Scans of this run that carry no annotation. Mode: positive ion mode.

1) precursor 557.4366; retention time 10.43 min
<mass_to_charge>158.9611 184.8873 197.1131 226.9512 239.9070 243.9406 287.1408 288.1535 321.1434 337.8695 357.1369 366.7903 371.1448 459.2689 488.3263 493.1125 526.8054 533.3535 553.8884 554.8702 555.4122 557.4348</mass_to_charge>
<ab>6 7 7 7 7 7 7 8 6 8 19 6 9 7 8 7 7 7 7 8 7 100</ab>

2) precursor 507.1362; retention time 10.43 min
<mass_to_charge>138.0312 226.9583 306.9026 316.9662 339.1659 347.1702 357.1505 369.7849 371.1604 372.1660 422.2270 423.2746 437.2905 437.7817 439.1400 442.1758 449.2706 460.2334 504.3640 505.3315 505.4419 507.1436</mass_to_charge>
<ab>36 41 58 29 35 36 30 45 100 81 30 31 30 30 85 30 39 37 32 50 33 35</ab>

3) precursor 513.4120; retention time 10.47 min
<mass_to_charge>125.0222 125.1357 125.9452 226.9485 242.9194 257.2638 324.2253 327.2174 361.8896 371.1653 413.2634 447.9090 457.8922 473.7251 510.3466 510.5489 510.5793 510.8446 511.3193 511.3641 511.8147 513.4116</mass_to_charge>
<ab>4 5 4 17 5 4 5 4 4 8 5 4 4 4 15 11 8 5 6 8 6 100</ab>

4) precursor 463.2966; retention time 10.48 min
<mass_to_charge>119.0901 133.0885 135.0520 153.0695 158.9661 198.1847 214.2529 226.9502 227.9507 228.9163 243.9444 254.2242 281.1389 303.1935 335.2042 357.7970 399.2056 423.1519 438.1857 460.2803 461.3570 463.2938</mass_to_charge>
<ab>47 40 49 59 55 42 38 43 49 51 44 42 39 41 41 71 38 41 44 46 51 100</ab>

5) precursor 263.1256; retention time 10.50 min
<mass_to_charge>167.0692 183.8342 221.1537 261.1315 263.1234</mass_to_charge>
<ab>6 5 6 100 36</ab>

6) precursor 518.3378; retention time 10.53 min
<mass_to_charge>123.1157 156.1482 175.9543 184.8908 226.9558 243.9415 244.9365 270.3161 311.9293 337.8807 344.7493 369.1423 371.1663 378.2337 395.2194 404.8407 485.3053 507.8478 515.3547 516.2744 516.4098 516.5059</mass_to_charge>
<ab>38 38 29 59 29 31 26 45 52 35 37 32 28 26 29 30 27 28 100 33 52 31</ab>

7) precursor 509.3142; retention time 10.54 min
<mass_to_charge>184.8928 190.0109 226.9499 256.2650 278.8810 292.9575 301.9750 355.1442 371.1627 372.1735 426.1501 439.1518 440.1520 465.2510 471.1990 474.3252 506.3343 506.5558 507.1471 507.1977 507.3170 509.3142</mass_to_charge>
<ab>5 5 8 6 6 5 5 4 28 8 5 7 10 8 5 6 6 5 4 6 19 100</ab>

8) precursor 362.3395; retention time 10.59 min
<mass_to_charge>158.9640 172.9866 226.9556 227.9512 347.3119 360.2440 360.3260 362.3377</mass_to_charge>
<ab>15 7 24 8 8 11 12 100</ab>

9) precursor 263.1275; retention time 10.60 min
<mass_to_charge>135.0523 153.0526 167.0980 180.9825 190.9782 199.1306 205.1207 218.1015 239.8520 261.1307 263.1262</mass_to_charge>
<ab>5 6 7 5 5 5 5 6 5 100 22</ab>

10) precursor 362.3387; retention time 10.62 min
<mass_to_charge>119.0880 149.0238 158.9640 158.9837 226.9521 227.9538 247.1468 268.3040 303.1728 319.2240 324.1215 360.1804 362.3394</mass_to_charge>
<ab>7 6 10 6 14 5 8 5 5 5 5 5 100</ab>

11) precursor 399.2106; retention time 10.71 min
<mass_to_charge>189.9013 226.9478 243.0757 243.9368 271.9023 283.2611 317.8955 327.1853 329.2408 333.0834 335.1316 335.9446 351.8103 355.9324 357.1459 359.1398 396.4553 397.2420 397.2899 397.3263 397.4577 399.2107</mass_to_charge>
<ab>1 1 1 1 1 1 1 1 1 1 1 1 1 1 6 1 1 1 3 3 1 100</ab>

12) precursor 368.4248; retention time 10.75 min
<mass_to_charge>157.1369 187.0211 201.9597 256.2587 303.1966 313.1505 324.2285 325.0605 328.2008 329.1050 329.1966 329.2400 366.1317 366.2527 368.4227</mass_to_charge>
<ab>16 12 15 17 14 18 15 14 9 9 13 24 19 13 100</ab>

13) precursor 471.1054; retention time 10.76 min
<mass_to_charge>116.0526 170.9762 172.1123 200.9512 223.0608 253.9891 256.0678 284.0125 287.3226 304.1920 337.8655 362.9274 385.1911 387.1308 390.0445 399.2330 430.2844 433.1503 468.5385 469.3426 469.3858 471.1043</mass_to_charge>
<ab>14 8 39 10 7 8 9 8 8 8 7 8 8 15 8 8 7 7 24 11 19 100</ab>

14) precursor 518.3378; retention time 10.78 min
<mass_to_charge>107.9662 158.9646 173.1143 210.1128 216.0481 216.9208 226.9511 243.9423 270.3123 350.2136 371.1506 379.9105 385.1777 453.1612 486.2300 515.3570 515.6631 516.2650 516.2967 516.3658 516.5494 518.3383</mass_to_charge>
<ab>27 61 25 25 25 29 56 40 26 25 34 28 74 38 24 58 36 32 27 51 24 100</ab>

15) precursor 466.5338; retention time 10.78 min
<mass_to_charge>100.1113 226.9518 230.9081 243.9413 250.1439 329.2584 365.1547 379.2251 380.2102 384.2219 401.1487 425.1460 430.2850 443.3462 463.2960 463.7768 464.2784 464.3096 464.5247 464.7619 464.8006 466.5338</mass_to_charge>
<ab>4 18 4 13 4 5 5 6 4 5 5 5 5 4 7 8 8 9 5 5 5 100</ab>

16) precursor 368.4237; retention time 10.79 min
<mass_to_charge>142.1189 151.0986 256.2628 269.1261 290.3164 296.2163 301.1799 321.8643 324.3214 324.7882 325.3193 329.1176 330.2017 332.3026 349.3021 350.2289 366.1312 366.3468 366.3806 368.4247</mass_to_charge>
<ab>16 21 38 17 15 13 14 13 12 14 15 17 14 14 15 12 16 16 29 100</ab>

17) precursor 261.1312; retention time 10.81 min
<mass_to_charge>95.0841 98.9636 107.9644 123.9421 124.9222 177.0438 180.9448 184.0286 190.9009 191.7823 199.1303 203.1725 217.1492 258.2840 259.0412 259.1096 259.1475 259.1959 259.2535 259.2811 261.1310</mass_to_charge>
<ab>2 2 2 2 2 2 2 2 2 2 3 3 3 1 2 4 3 2 2 3 100</ab>

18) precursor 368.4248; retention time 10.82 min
<mass_to_charge>144.1397 184.8907 218.1542 241.1759 243.0061 256.2606 259.1286 299.1801 324.3241 330.2076 331.2045 366.1404 366.2553 366.3715 368.4255</mass_to_charge>
<ab>17 10 13 12 11 13 22 14 10 10 19 8 17 12 100</ab>

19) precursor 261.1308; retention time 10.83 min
<mass_to_charge>107.9675 175.0555 178.9861 179.9851 208.1375 215.0904 220.9383 221.9542 246.1251 258.2823 259.0272 259.1121 259.1349 259.2798 261.1324</mass_to_charge>
<ab>2 2 3 2 3 2 2 2 2 2 2 2 3 5 100</ab>

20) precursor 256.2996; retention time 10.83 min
<mass_to_charge>134.0803 176.1051 187.0053 188.9770 189.1699 197.1610 201.0111 213.0258 233.0548 256.3009</mass_to_charge>
<ab>5 5 5 4 6 6 4 5 5 100</ab>

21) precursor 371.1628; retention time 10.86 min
<mass_to_charge>119.0859 168.9477 203.0450 218.9134 243.9425 252.8777 253.8820 301.2059 309.1247 309.1631 331.2157 349.2804 365.8387 367.2371 368.2444 368.4213 369.1985 369.2379 369.2946 369.3849 369.4259 371.1635</mass_to_charge>
<ab>2 2 2 2 3 2 2 3 2 2 2 2 2 3 3 11 2 4 6 5 7 100</ab>

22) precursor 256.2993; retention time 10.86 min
<mass_to_charge>103.9613 144.9941 149.1310 159.9919 178.9878 198.9339 211.1504 226.1846 228.7511 231.0472 233.8941 234.0585 238.9896 239.1527 241.1483 241.2781 256.2997</mass_to_charge>
<ab>6 4 3 5 4 4 4 4 4 3 3 4 3 4 4 4 100</ab>

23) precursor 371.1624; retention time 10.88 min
<mass_to_charge>60.9085 108.8597 256.2660 282.3119 301.1684 304.9049 309.1526 323.2338 327.2395 328.9989 329.2155 329.2444 368.0613 368.3917 368.4253 369.1440 369.1747 369.2677 369.2992 369.3878 369.4308 371.1626</mass_to_charge>
<ab>2 2 2 3 2 2 2 3 2 2 2 2 2 3 12 2 2 6 3 5 8 100</ab>

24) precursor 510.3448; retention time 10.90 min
<mass_to_charge>171.0131 238.2302 288.9156 371.1597 371.1990 372.1640 373.1632 396.2215 403.7206 413.2678 414.2741 439.1483 440.1543 441.2985 442.1198 442.8818 499.8712 506.9203 507.3187 508.1420 508.5803 510.3456</mass_to_charge>
<ab>6 5 7 19 7 5 5 5 5 9 5 6 8 10 5 5 5 5 14 5 100 73</ab>

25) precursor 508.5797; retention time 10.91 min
<mass_to_charge>158.9699 243.9410 256.2709 256.3002 318.8048 358.1478 371.1593 372.1625 373.7150 389.1774 397.8315 410.2008 413.2606 423.7668 439.1536 440.1487 441.3376 453.7923 471.0967 505.3410 506.2948 508.5794</mass_to_charge>
<ab>8 8 9 13 10 8 28 19 9 9 9 8 15 8 13 13 12 8 10 8 9 100</ab>

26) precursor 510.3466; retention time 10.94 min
<mass_to_charge>158.9639 255.0536 279.2372 289.9644 297.1219 371.1627 372.1726 413.2639 439.1527 440.1604 441.2989 441.3587 448.3565 469.8138 471.0917 496.6885 506.5711 507.3351 507.8050 508.3305 508.5815 510.3454</mass_to_charge>
<ab>8 7 10 8 10 20 11 9 9 11 14 8 8 9 11 8 8 15 16 17 100 65</ab>

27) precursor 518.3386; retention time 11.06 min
<mass_to_charge>117.0917 118.1235 146.0360 158.9666 242.9347 276.1524 311.9319 342.2338 363.2164 378.9086 441.2884 451.2814 463.3261 477.9022 492.8056 515.3542 515.4313 515.7897 516.1435 516.3499 516.5477 518.3413</mass_to_charge>
<ab>31 28 40 57 31 27 53 31 27 28 47 29 36 32 29 28 44 34 39 44 48 100</ab>

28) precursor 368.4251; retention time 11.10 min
<mass_to_charge>116.0601 135.0563 144.1371 156.1411 184.8916 185.8879 231.1016 243.9424 256.2656 258.0273 282.3248 284.2913 286.0221 289.1205 301.1694 301.2173 324.3193 346.8512 366.1332 366.2710 366.3339 368.4217</mass_to_charge>
<ab>11 14 13 13 19 14 11 12 16 13 21 11 12 11 13 9 19 13 8 12 11 100</ab>

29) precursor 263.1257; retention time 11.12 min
<mass_to_charge>132.0873 250.7996 261.1320 263.1258</mass_to_charge>
<ab>4 3 100 34</ab>

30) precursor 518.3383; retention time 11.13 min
<mass_to_charge>158.9635 174.9423 175.9520 200.8560 210.1164 226.9552 243.9431 270.3296 298.0558 320.8660 343.0594 362.9135 393.1060 441.2865 447.9100 460.4650 485.3236 507.8307 515.3492 515.4076 516.3643 516.5113</mass_to_charge>
<ab>56 35 38 38 34 85 56 39 40 34 36 35 35 47 39 36 36 35 71 84 71 100</ab>

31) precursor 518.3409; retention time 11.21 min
<mass_to_charge>130.1639 135.0709 146.1205 158.9626 243.9395 270.2742 349.2325 352.9020 362.9317 379.9215 385.1857 423.1490 470.3667 488.3366 507.3514 515.3559 516.2788 516.3086 516.3588 516.4249 516.4986 518.3422</mass_to_charge>
<ab>17 17 22 33 29 19 20 20 17 36 25 17 18 31 17 42 21 25 33 36 21 100</ab>

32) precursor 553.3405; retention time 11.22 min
<mass_to_charge>135.0499 177.0995 226.9519 270.2999 284.8202 309.1175 311.2838 371.1588 441.2189 442.2192 442.3050 455.3114 482.5561 497.2073 497.2792 498.2823 499.2830 550.5875 551.3533 551.4287 551.5957 551.8285</mass_to_charge>
<ab>3 4 5 4 5 3 3 5 11 5 4 4 3 4 100 31 5 6 14 4 5 4</ab>

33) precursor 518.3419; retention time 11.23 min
<mass_to_charge>136.0602 158.9637 218.0631 226.9520 227.9620 252.8776 311.9368 379.9111 382.8387 385.1792 395.2276 420.3239 453.1565 477.2035 482.7922 488.6920 515.2894 515.3506 515.5439 516.5038 516.7864 518.3378</mass_to_charge>
<ab>21 24 23 70 19 18 20 26 20 29 24 18 20 21 22 21 19 23 24 33 21 100</ab>

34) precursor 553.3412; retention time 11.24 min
<mass_to_charge>441.2134 497.2787 498.2830 499.2792 515.2997 550.6321 551.3523 553.3464</mass_to_charge>
<ab>12 100 48 8 4 4 9 4</ab>

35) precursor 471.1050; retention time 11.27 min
<mass_to_charge>116.0540 128.1416 130.0525 172.1157 173.1515 174.1140 174.9396 226.9486 252.8746 286.0374 286.0632 326.3582 371.1647 372.1662 404.9774 451.4256 452.3479 468.3289 468.4556 469.3372 469.3859 471.1072</mass_to_charge>
<ab>29 9 12 56 8 8 8 16 9 8 12 8 11 8 9 8 9 15 9 25 100 80</ab>

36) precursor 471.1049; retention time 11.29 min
<mass_to_charge>116.0553 118.0500 128.1484 172.1160 173.1159 174.1166 249.1599 268.0306 270.0285 270.1135 270.9843 298.9944 301.2045 322.2506 357.1391 387.1540 401.7115 468.2059 469.1631 469.3208 469.3900 471.1039</mass_to_charge>
<ab>17 8 8 23 20 8 7 21 8 8 9 10 7 8 14 11 9 9 7 26 71 100</ab>

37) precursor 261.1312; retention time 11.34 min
<mass_to_charge>86.0060 107.9687 178.9946 199.1363 218.0164 233.1461 249.1037 259.1352 259.2844 261.1315</mass_to_charge>
<ab>2 2 3 2 2 2 2 5 4 100</ab>

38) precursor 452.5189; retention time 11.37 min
<mass_to_charge>135.0570 166.0859 172.1135 188.0548 188.9839 191.9946 214.1691 242.9134 256.2663 307.2382 343.8674 371.1632 383.2677 385.1742 387.1388 387.1745 449.3022 449.3676 450.2478 450.2908 450.5045 452.5200</mass_to_charge>
<ab>7 7 5 7 8 6 7 5 5 5 6 11 6 7 6 6 6 6 6 7 6 100</ab>

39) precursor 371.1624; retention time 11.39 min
<mass_to_charge>100.0796 216.8951 216.9277 220.9413 235.1225 235.9075 282.3130 301.1732 305.9312 325.2159 326.3419 327.3463 330.1156 330.2494 353.3617 368.4265 369.1519 369.3011 369.3495 369.3894 369.4300 371.1605</mass_to_charge>
<ab>4 4 3 5 4 5 4 4 4 5 4 7 5 4 5 14 6 10 4 5 10 100</ab>

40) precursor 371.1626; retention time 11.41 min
<mass_to_charge>96.9308 156.1408 158.9662 183.7991 202.8946 205.9879 220.9375 226.9483 282.3160 283.3158 314.0464 326.3409 368.2439 368.3518 368.4265 368.9245 369.2594 369.2956 369.3549 369.3815 369.4277 371.1623</mass_to_charge>
<ab>4 3 3 4 3 4 4 3 10 5 3 7 6 12 21 4 10 11 10 7 15 100</ab>

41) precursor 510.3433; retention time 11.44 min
<mass_to_charge>135.0033 172.1128 228.9974 242.9231 256.2717 306.2112 337.1196 359.1494 390.2057 415.2013 439.1479 441.2911 442.2915 471.7913 473.8156 492.5285 507.3140 507.8030 508.3174 508.5758 508.8207 510.3450</mass_to_charge>
<ab>10 9 11 10 12 14 9 12 11 13 11 18 13 16 9 12 27 13 14 100 9 85</ab>

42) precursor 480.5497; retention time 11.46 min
<mass_to_charge>129.0733 158.9606 183.1031 208.9429 226.9512 240.2700 242.2922 242.9277 267.9872 271.2487 279.1961 335.1925 383.4155 413.2807 414.2119 441.2957 442.2993 451.2376 462.5005 478.5273 478.7880 480.5475</mass_to_charge>
<ab>7 6 11 7 11 8 9 7 7 10 6 6 9 7 8 17 11 7 11 8 8 100</ab>

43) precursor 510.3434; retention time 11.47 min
<mass_to_charge>116.0513 171.0750 172.1159 226.9896 227.9772 309.9989 343.1390 344.9036 371.1569 372.1725 441.2981 450.4980 453.7764 465.2416 489.8067 507.3194 507.3527 507.8021 508.3442 508.4446 508.5763 510.3409</mass_to_charge>
<ab>9 8 12 7 6 8 7 6 7 11 8 7 7 7 7 22 12 14 20 9 100 54</ab>

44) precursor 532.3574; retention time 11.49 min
<mass_to_charge>158.9650 226.9518 243.9386 268.3067 328.9075 329.2360 347.2177 362.9384 379.9067 395.7092 453.8077 471.7954 487.8240 496.3212 521.3632 521.8569 529.3160 529.3969 529.4920 530.3766 530.5226 532.3575</mass_to_charge>
<ab>16 15 13 11 12 8 8 10 8 9 8 9 9 8 9 12 18 9 14 12 11 100</ab>

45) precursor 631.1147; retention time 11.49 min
<mass_to_charge>90.9740 107.9785 158.9627 166.0569 226.9497 227.9600 288.9248 294.9379 357.1407 362.9236 367.1938 430.9145 443.2992 493.1159 498.8867 562.3209 565.9089 598.3895 617.4218 628.8943 629.3951 631.1108</mass_to_charge>
<ab>10 10 23 9 24 12 9 16 12 35 10 21 10 12 10 10 12 20 11 18 11 100</ab>

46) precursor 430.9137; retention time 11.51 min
<mass_to_charge>158.9636 212.1087 221.1187 226.9513 228.9517 243.0745 260.0716 265.0801 275.1580 278.0013 311.2906 312.3017 362.1818 362.9187 370.2334 386.9583 415.2606 428.2518 428.3064 429.2738 429.3172 429.3765</mass_to_charge>
<ab>24 4 4 100 3 4 3 5 4 4 8 8 3 5 4 4 4 4 6 4 13 5</ab>

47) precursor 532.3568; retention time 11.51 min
<mass_to_charge>107.9686 184.8883 198.9957 226.9541 259.9124 272.9241 329.7286 357.1429 362.9146 377.2168 399.2183 402.3780 464.8848 465.7845 489.1147 508.5573 529.4029 529.8130 530.3578 530.4088 530.5284 532.3568</mass_to_charge>
<ab>8 8 9 26 8 8 7 10 11 8 8 8 9 10 8 8 21 10 10 8 15 100</ab>

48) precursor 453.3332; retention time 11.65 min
<mass_to_charge>117.9982 130.1548 156.9205 184.8912 187.0370 188.0391 228.2790 233.9126 241.0558 245.9442 259.0261 268.0276 288.9319 371.1586 372.1660 373.7000 385.1851 389.1935 413.2647 450.2553 450.3556 453.3358</mass_to_charge>
<ab>5 5 6 5 25 10 5 7 6 5 6 5 6 7 6 5 6 6 13 6 6 100</ab>

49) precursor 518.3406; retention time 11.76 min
<mass_to_charge>71.0203 107.9726 158.9630 226.9503 243.9437 266.2834 268.2650 296.2918 354.9005 363.9183 385.1906 386.7230 481.2756 507.3457 513.1092 515.3546 515.4115 515.5350 516.3489 516.4644 516.5238 518.3416</mass_to_charge>
<ab>29 31 60 56 26 24 20 24 24 21 24 21 22 24 23 52 46 38 31 25 35 100</ab>

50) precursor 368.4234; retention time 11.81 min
<mass_to_charge>117.1028 161.0235 191.8817 283.2597 301.2066 302.1765 303.0698 366.3915 368.4252</mass_to_charge>
<ab>16 15 13 13 16 14 14 15 100</ab>

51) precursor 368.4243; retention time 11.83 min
<mass_to_charge>135.0498 137.0859 146.1490 172.1132 216.9271 252.8775 298.1345 298.3167 301.1680 329.2189 366.2077 368.4233</mass_to_charge>
<ab>17 17 14 14 14 16 15 14 17 18 21 100</ab>

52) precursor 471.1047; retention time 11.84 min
<mass_to_charge>116.0531 117.0571 172.1170 174.1635 193.0848 265.9941 286.0385 298.9731 329.1718 385.1980 400.2265 405.3308 412.0321 433.3411 435.2200 466.3076 466.5296 467.5317 468.2980 469.3295 469.3848 471.1066</mass_to_charge>
<ab>18 9 21 6 7 7 15 7 6 7 6 6 7 6 6 6 10 9 17 40 25 100</ab>

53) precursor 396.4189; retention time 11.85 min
<mass_to_charge>98.0962 107.9663 125.9429 156.1405 158.9637 188.9833 198.8829 214.2325 226.9511 243.9405 270.0050 284.2905 312.3175 321.2253 352.3562 354.9826 357.1439 393.2312 394.2146 394.2868 394.3983 396.4170</mass_to_charge>
<ab>11 11 16 14 46 15 13 17 29 12 13 32 8 12 13 12 25 12 12 10 12 100</ab>

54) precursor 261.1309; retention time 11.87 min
<mass_to_charge>107.9643 115.9638 146.1153 149.0749 174.0140 178.9923 202.0053 203.0647 212.1143 213.0516 220.0868 258.3044 259.0300 259.1120 259.2078 259.2839 261.1314</mass_to_charge>
<ab>2 2 2 2 2 1 2 2 2 2 2 2 4 2 2 2 100</ab>

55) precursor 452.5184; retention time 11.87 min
<mass_to_charge>165.9933 167.1389 172.1131 180.9849 184.8848 211.0923 226.9543 256.3072 371.1565 372.1619 372.8226 385.1845 385.2832 413.2728 414.2695 449.3488 450.3426 452.5199</mass_to_charge>
<ab>6 7 5 6 5 5 6 6 5 8 5 18 6 12 5 11 3 100</ab>

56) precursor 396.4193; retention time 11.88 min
<mass_to_charge>90.9762 155.1029 158.1517 158.9623 159.9716 172.1654 174.1296 226.9472 243.0784 263.1198 277.0726 284.2965 284.3352 285.2992 326.8901 329.2369 341.2072 352.8095 372.8149 394.2234 394.3472 396.4210</mass_to_charge>
<ab>16 18 15 47 19 16 16 22 18 15 15 45 17 36 21 22 18 15 17 15 17 100</ab>

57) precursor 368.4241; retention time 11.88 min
<mass_to_charge>191.0164 252.8713 256.2754 301.1421 301.2128 304.2273 325.3195 329.2442 366.3652 368.4253</mass_to_charge>
<ab>9 5 7 7 7 8 7 9 9 100</ab>

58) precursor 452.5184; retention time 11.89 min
<mass_to_charge>142.9423 158.9622 178.9899 184.8913 187.0374 198.2154 200.9512 216.9197 223.1173 226.9569 282.3005 326.7708 371.1635 385.1775 397.9456 404.2755 410.1293 413.2633 449.2827 449.3652 450.2937 452.5169</mass_to_charge>
<ab>6 6 10 10 7 6 7 9 7 7 8 7 17 12 6 7 9 22 9 11 14 100</ab>

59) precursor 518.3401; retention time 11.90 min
<mass_to_charge>158.9631 200.8581 226.9540 242.2925 243.9395 245.2383 270.2404 277.1715 311.9338 313.1787 327.2675 379.9187 473.8373 487.3015 499.5209 508.3629 515.3578 515.3988 515.5280 516.4864 516.5305 518.3441</mass_to_charge>
<ab>34 27 92 29 100 25 30 24 55 31 36 36 27 25 26 28 88 34 43 40 30 98</ab>

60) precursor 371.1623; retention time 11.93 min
<mass_to_charge>107.9687 132.9895 175.9565 203.0620 216.9222 241.2709 273.1430 301.1744 301.2090 305.1681 309.1899 315.3835 324.3260 368.2376 368.4241 369.1459 369.1942 369.2594 369.2929 369.3863 369.4247 371.1626</mass_to_charge>
<ab>1 1 1 1 1 1 1 1 2 1 1 1 1 1 13 1 1 3 4 2 6 100</ab>

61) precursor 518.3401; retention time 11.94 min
<mass_to_charge>109.0940 127.1091 133.0607 159.9686 173.1194 226.9550 238.0573 262.9092 270.3137 371.3587 383.3632 385.1792 403.8430 418.4108 422.3365 430.9117 480.3446 485.7863 494.8207 515.3474 516.5104 518.3418</mass_to_charge>
<ab>26 30 27 28 24 100 23 24 24 27 29 26 26 33 26 42 26 48 30 52 33 95</ab>

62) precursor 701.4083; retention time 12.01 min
<mass_to_charge>156.9975 158.9624 226.9547 228.1494 284.1172 286.9052 294.9438 362.9243 363.9338 429.9140 430.9128 473.1195 473.2104 498.9028 566.1049 566.8929 634.8763 695.2350 698.4762 698.9848 699.4755 701.4064</mass_to_charge>
<ab>8 11 55 6 9 7 6 16 10 8 19 6 7 6 8 14 7 7 11 9 15 100</ab>

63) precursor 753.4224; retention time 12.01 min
<mass_to_charge>168.1388 175.0369 220.1726 226.9516 242.9236 243.9432 293.1349 342.9669 362.9209 379.9313 420.8994 422.7921 447.8885 665.4557 685.4342 686.4382 687.4395 722.4495 749.5201 750.5463 751.5237 753.4178</mass_to_charge>
<ab>7 6 5 11 8 13 5 6 5 5 5 5 9 5 100 56 21 5 9 10 9 13</ab>

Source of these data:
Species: Cyanobacteria
Instrument: maXis
Preparation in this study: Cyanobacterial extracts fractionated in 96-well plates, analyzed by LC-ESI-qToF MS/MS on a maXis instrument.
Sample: method: LC-ESI-qToF MS/MS, maXis
Study: Cyanobacteria
Repository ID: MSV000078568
